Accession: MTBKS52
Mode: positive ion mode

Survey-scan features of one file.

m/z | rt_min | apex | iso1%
158.008 | 10.23 | 2.3e1 | -
156.994 | 10.23 | 9.1e0 | -
184.990 | 10.24 | 2.0e1 | -
111.521 | 10.25 | 1.8e1 | -
117.962 | 10.25 | 9.1e0 | -
101.074 | 10.26 | 1.0e1 | -
571.252 | 10.28 | 2.2e1 | -
113.015 | 10.28 | 1.2e1 | -
130.012 | 10.29 | 1.2e1 | -
111.988 | 10.31 | 1.4e1 | -
111.519 | 10.32 | 2.0e1 | -
241.897 | 10.33 | 1.4e1 | -
692.313 | 10.33 | 8.2e0 | -
368.654 | 10.33 | 2.8e1 | -
516.336 | 10.33 | 2.2e1 | -
573.251 | 10.33 | 1.6e1 | -
572.261 | 10.33 | 1.3e1 | -
1407.664 | 10.34 | 3.7e1 | -
1371.784 | 10.34 | 2.4e1 | -
285.126 | 10.34 | 2.3e1 | -
728.297 | 10.34 | 2.1e1 | -
365.649 | 10.34 | 2.0e1 | -
1382.206 | 10.34 | 1.6e1 | -
814.213 | 10.34 | 1.1e1 | -
1375.733 | 10.35 | 4.6e1 | 78
1043.011 | 10.35 | 3.8e1 | 173
673.313 | 10.35 | 2.7e1 | -
1045.526 | 10.35 | 2.4e1 | -
1381.714 | 10.35 | 2.0e1 | -
707.820 | 10.35 | 1.7e1 | -
407.191 | 10.35 | 1.6e1 | -
593.246 | 10.35 | 1.6e1 | -
1372.759 | 10.35 | 1.4e1 | -
365.151 | 10.35 | 1.1e1 | -
691.302 | 10.35 | 1.0e1 | -
517.325 | 10.35 | 9.1e0 | -
100.014 | 10.35 | 9.1e0 | -
569.247 | 10.36 | 5.0e1 | -
615.311 | 10.36 | 3.7e1 | -
568.242 | 10.36 | 3.2e1 | -
730.793 | 10.36 | 2.7e1 | -
703.834 | 10.36 | 2.0e1 | -
229.149 | 10.36 | 1.7e1 | -
593.262 | 10.36 | 1.4e1 | -
769.262 | 10.36 | 1.3e1 | -
111.522 | 10.37 | 2.2e1 | -
471.275 | 10.37 | 1.2e1 | -
153.989 | 10.37 | 1.0e1 | -
701.841 | 10.37 | 1.0e1 | -
830.214 | 10.37 | 9.1e0 | -
130.009 | 10.39 | 1.2e1 | -
115.968 | 10.40 | 2.2e1 | -
114.973 | 10.41 | 8.3e0 | -
140.998 | 10.42 | 1.4e1 | -
139.993 | 10.43 | 2.5e1 | -
156.968 | 10.43 | 8.9e0 | -
128.957 | 10.43 | 3.4e1 | -
241.889 | 10.43 | 1.6e1 | -
186.962 | 10.44 | 5.1e1 | -
111.986 | 10.45 | 1.9e1 | -
102.012 | 10.47 | 1.0e1 | -
128.953 | 10.48 | 3.9e1 | -
100.511 | 10.48 | 2.2e1 | -
130.014 | 10.49 | 1.1e1 | -
113.021 | 10.49 | 1.2e1 | -
158.007 | 10.51 | 2.0e1 | -
521.273 | 10.51 | 2.0e1 | -
112.520 | 10.51 | 1.5e1 | -
171.998 | 10.52 | 1.1e1 | -
186.961 | 10.57 | 4.5e1 | -
111.987 | 10.57 | 1.5e1 | -
159.964 | 10.60 | 1.1e1 | -
729.297 | 10.60 | 9.1e0 | -
169.981 | 10.60 | 1.5e1 | -
229.148 | 10.60 | 1.0e1 | -
696.404 | 10.61 | 4.4e1 | -
366.149 | 10.61 | 3.2e1 | 47
569.246 | 10.61 | 2.4e1 | -
369.147 | 10.61 | 1.9e1 | -
571.254 | 10.61 | 1.6e1 | -
678.383 | 10.61 | 1.2e1 | -
659.364 | 10.62 | 5.4e1 | -
715.328 | 10.62 | 2.5e1 | -
285.123 | 10.62 | 2.4e1 | -
243.222 | 10.62 | 2.3e1 | -
722.453 | 10.62 | 2.0e1 | -
1370.774 | 10.62 | 1.6e1 | -
182.976 | 10.62 | 1.6e1 | -
568.252 | 10.62 | 1.5e1 | -
741.291 | 10.62 | 1.4e1 | -
269.181 | 10.62 | 1.2e1 | -
730.794 | 10.62 | 1.1e1 | -
365.646 | 10.62 | 9.1e0 | -
660.376 | 10.63 | 2.2e1 | -
309.211 | 10.63 | 1.9e1 | -
368.150 | 10.64 | 3.9e1 | -
154.993 | 10.64 | 1.5e1 | -
595.292 | 10.65 | 2.8e1 | -
111.522 | 10.67 | 2.5e1 | -
184.987 | 10.67 | 2.5e1 | -
